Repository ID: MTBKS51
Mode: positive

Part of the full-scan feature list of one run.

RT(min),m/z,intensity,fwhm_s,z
0.70,146.166,3.3e2,4,1
0.71,110.002,8.1e2,4,-
0.71,200.972,4.9e2,4,-
0.72,223.988,6.7e2,4,-
0.72,182.964,3.9e2,4,-
0.72,640.870,3.7e2,3,-
0.72,112.008,3.4e2,5,-
0.72,111.012,3.3e2,5,-
0.72,638.871,2.9e2,3,-
0.72,225.989,2.7e2,4,1
0.72,639.871,2.6e2,3,-
0.72,641.872,2.6e2,3,-
0.72,224.993,2.5e2,4,-
0.72,382.923,2.3e2,4,-
0.72,384.923,2.2e2,3,-
0.72,114.990,2.1e2,4,-
0.72,426.894,2.0e2,3,-
0.72,268.949,1.9e2,4,-
0.72,642.870,1.9e2,3,-
0.72,202.974,1.9e2,3,1
0.72,656.849,1.9e2,3,-
0.72,410.917,1.8e2,4,-
0.72,151.038,1.7e2,5,-
0.72,201.978,1.6e2,3,-
0.72,654.846,1.6e2,3,-
0.72,383.928,1.5e2,3,-
0.72,184.964,1.5e2,4,-
0.72,655.849,1.4e2,3,-
0.72,540.872,1.4e2,3,-
0.72,412.917,1.3e2,3,-
0.72,442.873,1.3e2,2,1
0.72,183.966,1.3e2,4,-
0.73,198.941,4.0e2,4,1
0.73,128.022,2.2e2,4,-
0.73,125.989,1.9e2,5,-
0.73,312.919,1.7e2,3,-
0.74,131.129,3.6e2,6,-
0.74,114.103,3.1e2,3,-
0.76,320.863,7.9e2,2,-
0.77,628.801,2.3e2,2,-
0.78,209.010,3.8e2,2,-
0.79,290.845,2.9e3,3,-
0.79,206.883,1.7e3,3,-
0.79,542.720,1.0e3,3,1
0.79,292.846,9.6e2,3,-
0.79,458.762,8.4e2,3,-
0.79,716.597,8.0e2,2,-
0.79,632.639,7.7e2,3,-
0.79,548.681,5.6e2,2,-
0.79,208.887,5.5e2,3,-
0.79,634.636,5.0e2,2,-
0.79,800.554,4.8e2,2,-
0.79,464.721,4.8e2,2,-
0.79,806.518,4.5e2,2,-
0.79,722.561,4.3e2,2,-
0.79,460.760,3.9e2,3,-
0.79,890.479,3.1e2,2,-
0.79,974.437,2.4e2,2,-
0.79,122.924,1.1e3,3,-
0.79,124.925,2.2e2,3,-
0.80,532.696,3.3e2,2,-
0.80,418.947,2.2e2,2,-
0.80,334.991,2.0e2,3,-
0.81,251.029,1.6e3,2,-
0.81,208.973,9.2e2,2,-
0.81,112.897,5.0e2,2,-
0.81,210.974,1.6e2,2,-
0.82,222.988,1.3e3,2,-
0.82,213.075,1.1e3,2,-
0.82,224.989,2.2e2,2,-
0.83,185.034,1.2e3,2,-
0.83,296.065,6.0e2,2,-
0.84,130.046,6.6e2,4,-
0.84,147.075,5.8e2,3,-
0.84,258.109,3.5e2,3,-
0.84,174.897,2.5e2,5,-
0.84,323.943,1.6e2,3,-
0.84,240.868,1.3e2,2,-
0.85,104.101,6.6e2,4,-
0.86,214.061,1.8e2,3,-
0.87,159.078,1.9e2,3,1
0.90,353.082,1.4e2,3,-
0.90,302.028,3.3e2,2,-
0.91,263.017,2.7e2,8,-
0.91,516.995,1.7e2,7,-
0.91,323.076,1.4e2,2,-
0.92,458.179,3.3e2,2,-
0.92,246.061,2.4e2,3,1
0.92,117.075,1.5e2,3,-
0.92,723.172,1.4e2,3,-
0.93,280.082,1.6e3,2,-
0.93,298.093,9.3e2,2,1
0.93,136.043,8.2e2,3,-
0.93,318.038,6.7e2,3,-
0.93,344.081,4.8e2,2,-
0.93,244.092,4.5e2,3,-
0.93,695.071,3.6e2,3,-
0.93,383.073,3.2e2,4,-
0.93,378.049,2.3e2,2,-
0.93,103.023,2.1e2,2,-
0.93,261.037,1.7e2,3,-
0.93,127.041,1.5e2,3,-
0.93,325.111,1.5e2,2,-
0.93,282.084,1.4e2,2,-
0.93,263.089,1.3e2,5,-
0.94,182.032,4.0e2,2,-
0.94,336.049,2.7e2,3,-
0.94,664.102,2.7e2,4,1
0.94,774.071,2.6e2,3,-
0.94,461.989,1.7e2,2,-
0.94,303.030,1.3e2,4,-
0.96,453.957,5.1e2,5,-
0.96,455.955,1.4e2,6,-
0.99,118.088,1.3e2,4,-
1.28,182.032,2.2e2,3,-
1.28,344.082,1.7e2,3,-
1.28,382.035,1.3e2,3,-
1.29,118.087,2.1e2,3,-
1.44,150.060,1.4e2,6,1
1.45,308.075,2.0e3,7,-
1.45,309.093,5.9e2,8,-
1.45,310.089,3.1e2,7,1
1.45,233.059,1.4e2,8,-
1.46,179.049,3.6e2,8,1
1.46,615.162,1.3e2,7,-
1.47,310.086,3.3e2,9,-
1.47,340.078,1.3e2,8,-
1.50,664.101,1.2e2,6,-
1.58,141.961,1.6e2,102,1
1.83,332.129,8.8e2,3,1
1.88,182.082,2.3e2,4,-
1.88,307.077,2.0e2,4,2
1.88,165.057,1.3e2,4,-
1.97,132.102,2.8e2,3,-
2.00,121.065,2.4e2,3,1
2.03,164.074,1.5e2,4,-
2.04,147.045,6.0e2,3,-
2.05,132.102,3.2e2,3,-
2.17,180.090,2.2e2,2,-
2.18,124.040,1.6e2,3,-
2.30,538.116,1.8e3,3,1
2.35,146.061,2.2e2,3,-
2.39,226.070,4.2e2,2,1
2.42,210.075,3.5e2,2,1
2.54,310.077,1.5e2,4,-
2.55,240.049,3.8e2,3,-
2.56,120.080,5.1e2,3,-
2.56,167.093,1.4e2,3,-
2.63,158.083,1.5e2,6,-
2.63,384.109,1.3e2,4,-
2.70,220.117,1.4e2,4,-
2.89,192.143,1.8e2,3,-
3.22,188.071,4.1e2,3,-
3.22,205.098,2.0e2,3,-
3.33,467.067,1.8e2,4,-
3.34,414.151,2.3e3,2,-
3.34,207.058,8.8e2,3,-
3.34,862.201,8.2e2,2,1
3.34,415.161,6.3e2,3,-
3.34,907.249,5.5e2,2,-
3.34,369.109,5.2e2,3,-
3.34,253.113,3.8e2,3,-
3.34,416.157,3.5e2,3,-
3.34,381.137,3.3e2,3,1
3.34,254.109,2.8e2,3,-
3.34,548.028,2.5e2,3,1
3.34,494.111,2.4e2,3,-
3.34,184.118,2.1e2,3,-
3.34,909.248,2.1e2,2,-
3.34,817.151,1.5e2,2,-
3.35,202.125,7.1e2,3,-
3.35,130.066,2.9e2,3,1
3.35,502.982,1.5e2,3,1
3.35,203.131,1.4e2,3,-
3.35,987.210,1.3e2,3,-
3.42,207.064,2.0e2,3,-
3.48,249.087,2.6e2,3,1
3.55,279.133,1.6e2,3,1
3.72,773.195,2.2e2,3,1
3.73,741.206,8.5e2,3,1
3.73,595.155,2.3e2,3,1
3.74,364.122,1.3e2,3,-
3.81,226.081,2.5e2,4,-
3.81,487.047,1.6e2,3,1
3.82,225.072,1.4e3,3,-
3.82,208.073,4.3e2,3,-
3.82,665.103,4.1e2,3,1
3.82,635.143,4.1e2,3,1
3.82,404.151,3.8e2,3,-
3.82,790.259,3.5e2,3,-
3.82,607.130,3.3e2,2,2
3.82,795.213,3.2e2,4,1
3.82,440.035,3.1e2,4,-
3.82,441.042,2.9e2,4,1
3.82,827.147,2.8e2,3,1
3.82,387.124,2.6e2,3,-
3.82,826.145,2.2e2,2,-
3.82,425.079,2.0e2,3,-
3.82,800.182,1.9e2,2,2
3.82,409.108,1.6e2,3,-
